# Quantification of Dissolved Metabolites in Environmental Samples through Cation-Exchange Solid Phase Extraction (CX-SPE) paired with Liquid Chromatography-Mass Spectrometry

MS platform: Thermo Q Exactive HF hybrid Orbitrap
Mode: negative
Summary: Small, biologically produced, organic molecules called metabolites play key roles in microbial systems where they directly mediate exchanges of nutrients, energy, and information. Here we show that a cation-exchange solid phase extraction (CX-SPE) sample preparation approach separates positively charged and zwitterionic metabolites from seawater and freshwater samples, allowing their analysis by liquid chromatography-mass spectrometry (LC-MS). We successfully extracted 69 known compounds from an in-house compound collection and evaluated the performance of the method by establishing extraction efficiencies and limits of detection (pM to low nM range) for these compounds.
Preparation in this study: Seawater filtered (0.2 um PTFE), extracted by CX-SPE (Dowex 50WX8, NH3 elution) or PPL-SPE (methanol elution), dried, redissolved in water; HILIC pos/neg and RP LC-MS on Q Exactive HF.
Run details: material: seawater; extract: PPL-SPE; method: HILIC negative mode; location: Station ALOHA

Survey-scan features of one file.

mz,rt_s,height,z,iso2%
289.909,545,6.8e4,-,-
127.076,547,1.7e5,-,-
105.018,548,5.5e4,-,-
273.063,548,3.8e4,-,-
180.066,549,6.9e4,-,-
324.110,549,5.8e4,-,-
166.022,549,5.0e4,-,-
97.977,549,4.3e4,-,-
327.146,549,4.2e4,-,-
168.836,549,3.7e4,-,-
167.071,549,3.7e4,-,-
261.099,550,1.5e5,-,-
363.109,550,4.2e4,-,-
214.081,551,1.0e5,-,-
229.108,551,5.7e4,-,-
170.833,551,5.1e4,-,-
215.093,552,1.5e5,-,-
297.075,552,1.3e5,-,-
94.997,553,4.0e4,-,-
212.133,553,4.0e4,-,-
162.067,554,2.8e5,-,-
179.057,554,2.6e5,-,-
135.067,554,2.6e5,-,-
185.083,554,2.6e5,-,-
119.024,554,2.5e5,-,-
216.089,554,2.5e5,-,-
133.040,554,2.5e5,-,-
74.961,554,2.4e5,-,-
160.051,554,2.4e5,-,-
149.046,554,2.4e5,-,-
184.062,554,2.2e5,-,-
202.073,554,2.1e5,-,-
121.040,554,2.0e5,-,-
161.046,554,2.0e5,-,-
210.078,554,2.0e5,-,-
225.089,554,1.9e5,-,-
174.078,554,1.8e5,-,-
178.062,554,1.8e5,-,-
183.067,554,1.8e5,-,-
191.094,554,1.7e5,-,-
174.067,554,1.7e5,-,-
135.056,554,1.7e5,-,-
161.083,554,1.6e5,-,-
158.047,554,1.6e5,-,-
228.089,554,1.5e5,-,-
160.062,554,1.4e5,-,-
165.078,554,1.4e5,-,-
151.062,554,1.4e5,-,-
158.072,554,1.4e5,-,-
156.056,554,1.3e5,-,-
156.996,554,1.3e5,-,-
164.046,554,1.3e5,-,-
224.094,554,1.2e5,-,-
199.062,554,1.2e5,-,-
204.089,554,1.1e5,-,-
169.052,554,1.1e5,-,-
193.073,554,1.1e5,-,-
223.074,554,1.1e5,-,-
182.047,554,1.1e5,-,-
148.062,554,1.1e5,-,-
188.093,554,1.1e5,-,-
237.090,554,1.1e5,-,-
241.084,554,1.1e5,-,-
188.057,554,9.8e4,-,-
242.104,554,9.6e4,-,-
200.057,554,9.4e4,-,-
151.051,554,9.1e4,-,-
226.073,554,8.8e4,-,-
199.074,554,8.2e4,-,-
197.082,554,8.2e4,-,-
244.084,554,7.9e4,-,-
176.058,554,7.9e4,-,-
112.039,554,7.8e4,-,-
135.030,554,7.3e4,-,-
135.019,554,6.4e4,-,-
176.082,554,5.5e4,-,-
203.057,554,5.5e4,-,-
177.041,554,5.2e4,-,-
126.030,554,4.9e4,-,-
206.069,554,4.6e4,-,-
109.051,554,4.5e4,-,-
196.025,554,3.7e4,-,-
371.136,555,7.0e4,-,-
123.067,555,6.2e4,-,-
295.083,555,5.6e4,-,-
359.136,555,3.7e4,-,-
134.046,555,3.7e4,-,-
327.109,556,1.5e5,-,-
257.104,556,1.3e5,-,-
136.891,556,1.2e5,-,-
351.109,556,1.0e5,-,-
367.141,556,8.7e4,-,-
93.044,556,8.4e4,-,-
61.018,556,7.4e4,-,-
411.131,556,6.2e4,-,-
357.084,556,5.4e4,-,-
343.141,556,5.2e4,-,-
365.089,556,4.7e4,-,-
295.119,556,4.5e4,-,-
125.096,556,4.4e4,-,-
340.104,556,4.1e4,-,-
113.023,556,3.8e4,-,-
99.044,556,3.6e4,-,-
243.088,557,1.9e5,-,-
341.125,557,1.2e5,-,-
367.104,557,1.1e5,-,-
357.120,557,1.0e5,-,-
76.958,557,9.7e4,-,-
343.104,557,9.3e4,-,-
417.181,557,8.9e4,-,-
313.130,557,8.0e4,-,-
329.089,557,8.0e4,-,-
327.073,557,6.8e4,-,-
173.828,557,6.7e4,-,-
287.114,557,6.7e4,-,-
383.099,557,6.6e4,-,-
267.088,557,6.2e4,-,-
407.135,557,5.5e4,-,-
339.146,557,5.5e4,-,-
379.141,557,5.5e4,-,-
135.894,557,5.0e4,-,-
247.083,557,4.7e4,-,-
369.156,557,4.6e4,-,-
285.135,557,3.9e4,-,-
303.073,557,3.7e4,-,-
285.099,558,1.4e5,-,-
241.072,558,1.1e5,-,-
270.099,558,7.5e4,-,-
229.002,558,6.6e4,-,-
328.169,558,5.6e4,-,-
281.104,558,5.6e4,-,-
423.167,558,4.2e4,-,-
326.089,558,3.9e4,-,-
373.116,558,3.7e4,-,-
413.146,558,3.6e4,-,-
299.114,559,1.4e5,-,-
369.120,559,1.1e5,-,-
217.108,559,8.4e4,-,-
323.114,559,6.8e4,-,-
310.130,559,5.9e4,-,-
331.105,559,5.8e4,-,-
271.120,559,5.3e4,-,-
225.077,559,5.3e4,-,-
117.055,559,4.8e4,-,-
337.130,559,4.7e4,-,-
239.093,559,4.1e4,-,-
199.098,559,7.1e4,-,-
339.073,561,5.4e4,-,-
301.130,561,4.7e4,-,-
313.094,562,1.5e5,-,-
355.105,562,1.3e5,-,-
341.089,562,1.1e5,-,-
269.104,562,8.6e4,-,-
355.141,562,8.3e4,-,-
393.120,562,6.7e4,-,-
409.151,562,6.4e4,-,-
309.099,562,6.3e4,-,-
423.131,562,5.2e4,-,-
345.120,562,4.9e4,-,-
268.083,562,3.9e4,-,-
313.057,562,3.9e4,-,-
171.831,563,2.3e5,-,-
271.083,563,1.5e5,-,-
299.078,563,1.3e5,-,-
255.088,563,1.1e5,-,-
301.094,563,1.0e5,-,-
311.078,563,9.6e4,-,-
353.089,563,8.4e4,-,-
325.130,563,8.3e4,-,-
397.115,563,8.1e4,-,-
395.136,563,8.1e4,-,-
337.094,563,6.6e4,-,-
395.099,563,6.1e4,-,-
436.115,563,5.8e4,-,-
315.073,563,5.2e4,-,-
289.130,563,5.1e4,-,-
249.041,563,4.5e4,-,-
339.109,564,1.5e5,-,-
353.125,564,1.4e5,-,-
311.115,564,1.3e5,-,-
325.094,564,1.3e5,-,-
329.125,564,1.3e5,-,-
381.120,564,1.2e5,-,-
257.067,564,1.2e5,-,-
283.083,564,1.1e5,-,-
259.083,564,1.1e5,-,-
365.125,564,8.1e4,-,-
434.118,564,6.9e4,-,-
323.078,564,6.4e4,-,-
397.151,564,6.4e4,-,-
379.104,564,6.2e4,-,-
283.119,564,5.7e4,-,-
385.115,564,5.7e4,-,-
399.131,564,5.5e4,-,-
310.094,564,5.5e4,-,-
297.062,564,5.4e4,-,-
369.084,564,5.0e4,-,-
317.125,564,4.7e4,-,-
273.074,564,4.3e4,-,-
317.089,564,4.3e4,-,-
76.003,564,4.2e4,-,-
281.067,564,4.2e4,-,-
359.100,564,3.9e4,-,-
309.110,564,3.7e4,-,-
136.862,565,2.7e5,-,-
108.019,565,2.5e5,-,-
179.057,565,2.0e5,-,-
84.019,565,1.7e5,-,-
135.067,565,1.7e5,-,-
213.090,565,1.5e5,-,-
185.083,565,1.4e5,-,-
160.062,565,1.4e5,-,-
239.106,565,1.2e5,-,-
383.136,565,1.2e5,-,-
140.046,565,1.2e5,-,-
315.110,565,1.0e5,-,-
104.024,565,1.0e5,-,-
137.046,565,9.7e4,-,-
176.058,565,8.6e4,-,-
287.078,565,8.5e4,-,-
178.062,565,8.2e4,-,-
255.100,565,8.0e4,-,-
251.105,565,7.6e4,-,-
126.030,565,7.6e4,-,-
240.089,565,7.1e4,-,-
94.040,565,6.2e4,-,-
154.062,565,6.2e4,-,-
385.151,565,6.1e4,-,-
186.044,565,5.7e4,-,-
303.109,565,5.6e4,-,-
253.072,565,5.4e4,-,-
112.040,565,5.2e4,-,-
230.068,565,5.0e4,-,-
258.099,565,5.0e4,-,-
195.044,565,5.0e4,-,-
351.146,565,4.9e4,-,-
253.084,565,4.9e4,-,-
148.062,565,4.8e4,-,-
289.094,565,4.8e4,-,-
132.020,565,4.7e4,-,-
156.041,565,4.7e4,-,-
377.125,565,4.7e4,-,-
381.084,565,4.5e4,-,-
61.036,565,4.2e4,-,-
199.074,565,4.1e4,-,-
353.161,565,3.8e4,-,-
254.104,565,3.6e4,-,-
143.034,566,9.4e4,-,-
273.099,566,7.8e4,-,-
135.030,567,5.4e4,-,-
275.078,567,4.0e4,-,-
132.953,568,7.2e4,-,-
381.156,568,5.4e4,-,-
207.051,568,5.0e4,-,-
130.956,569,1.7e5,-,-
297.099,569,1.3e5,-,-
425.146,569,4.0e4,-,-
371.099,570,5.5e4,-,-
321.099,570,4.0e4,-,-
132.029,570,3.9e4,-,-
166.014,571,3.9e4,-,-
113.060,572,4.4e4,-,-
413.146,572,3.9e4,-,-
326.125,573,5.3e4,-,-
231.051,573,4.8e4,-,-
304.017,574,1.8e5,-,-
61.001,574,8.5e4,-,-
282.099,574,4.7e4,-,-
283.094,574,3.7e4,-,-
342.084,574,3.6e4,-,-
409.115,574,5.6e4,-,-
259.937,575,1.3e5,-,-
198.061,575,7.4e4,-,-
337.130,575,4.1e4,-,-
250.050,576,8.6e4,-,-
333.916,576,7.9e4,-,-
186.044,576,4.4e4,-,-
154.880,576,4.1e4,-,-
172.028,577,7.8e4,-,-
107.037,577,5.2e4,-,-
80.024,577,4.1e4,-,-
257.925,578,1.5e5,-,-
179.035,578,7.8e4,-,-
135.044,578,3.9e4,-,-
178.054,579,3.8e4,-,-
61.018,580,9.4e4,-,-
68.995,580,4.7e4,-,-
108.901,581,1.2e5,-,-
260.919,581,6.2e4,-,-
112.998,582,2.0e5,-,-
276.932,582,1.7e5,-,-
306.014,582,1.3e5,-,-
259.921,582,1.1e5,-,-
334.913,582,4.6e4,-,-
122.035,583,2.4e5,-,-
128.891,583,1.6e5,-,-
244.928,583,7.0e4,-,-
112.985,584,1.6e5,-,-
198.954,584,1.5e5,-,-
74.939,584,1.3e5,-,-
132.886,584,6.5e4,-,-
252.942,584,5.5e4,-,-
197.958,584,3.7e4,-,-
311.913,585,2.0e5,-,-
130.888,585,1.5e5,-,-
121.044,585,1.3e5,-,-
197.068,585,1.1e5,-,-
110.898,585,7.9e4,-,-
275.936,585,5.0e4,-,-
254.939,585,3.8e4,-,-
277.932,585,3.7e4,-,-
88.003,586,2.6e5,-,-
184.007,586,1.8e5,-,-
336.899,586,1.4e5,-,-
152.883,586,1.0e5,-,-
150.886,586,1.0e5,-,-
132.992,586,7.2e4,-,-
242.930,586,6.8e4,-,-
335.903,586,4.6e4,-,-
211.931,587,2.0e5,-,-
212.928,587,1.4e5,-,-
61.002,587,1.4e5,-,-
227.023,587,1.3e5,-,-
245.067,587,9.2e4,-,-
229.002,587,7.9e4,-,-
307.094,587,6.4e4,-,-
210.938,587,6.2e4,-,-
285.062,587,6.2e4,-,-
273.062,587,6.1e4,-,-
245.103,587,6.1e4,-,-
298.094,587,6.0e4,-,-
284.078,587,4.9e4,-,-
325.105,587,4.6e4,-,-
319.057,587,4.1e4,-,-
162.839,587,4.0e4,-,-
352.104,587,4.0e4,-,-
207.051,587,4.0e4,-,-
286.094,587,3.9e4,-,-
337.105,587,3.8e4,-,-
289.094,587,3.7e4,-,-
140.071,588,2.6e5,-,-
229.072,588,2.2e5,-,-
215.056,588,1.7e5,-,-
215.033,588,1.4e5,-,-
117.018,588,1.3e5,-,-
203.093,588,1.1e5,-,-
135.030,588,7.0e4,-,-
269.067,588,6.2e4,-,-
119.946,588,5.9e4,-,-
312.110,588,5.1e4,-,-
95.984,588,4.1e4,-,-
170.833,588,3.9e4,-,-
343.141,588,3.8e4,-,-
224.013,589,1.5e5,-,-
366.887,589,8.1e4,-,-
226.010,589,5.8e4,-,-
290.906,589,4.4e4,-,-
116.024,590,1.5e5,-,-
364.890,590,1.2e5,-,-
268.902,590,1.0e5,-,-
289.909,590,7.9e4,-,-
117.045,590,6.0e4,-,-
148.062,590,4.9e4,-,-
99.044,590,4.6e4,-,-
270.899,590,4.4e4,-,-
74.992,590,4.4e4,-,-
115.029,590,3.8e4,-,-
122.035,591,2.6e5,-,-
114.019,591,1.6e5,-,-
256.087,591,1.3e5,-,-
89.013,591,1.3e5,-,-
69.008,591,1.1e5,-,-
143.034,591,9.8e4,-,-
76.003,591,7.3e4,-,-
119.034,591,4.3e4,-,-
172.070,591,4.1e4,-,-
94.040,591,3.8e4,-,-
180.078,592,5.0e4,-,-
108.045,592,4.6e4,-,-
152.035,592,3.9e4,-,-
115.039,593,9.7e4,-,-
259.014,593,9.5e4,-,-
336.328,593,7.7e4,-,-
180.926,593,3.7e4,-,-
167.053,594,7.7e4,-,-
61.017,595,2.3e5,-,-
101.023,596,8.9e4,-,-
381.204,596,4.9e4,-,-
147.019,596,4.7e4,-,-
122.035,597,2.7e5,-,-
377.143,597,1.0e5,-,-
537.213,598,5.1e4,-,-
136.991,598,4.3e4,-,-
250.037,599,1.3e5,-,-
92.050,599,1.3e5,-,-
227.057,599,9.5e4,-,-
227.427,599,4.3e4,-,-
103.039,599,4.1e4,-,-
156.066,599,3.7e4,-,-
272.019,600,1.1e5,-,-
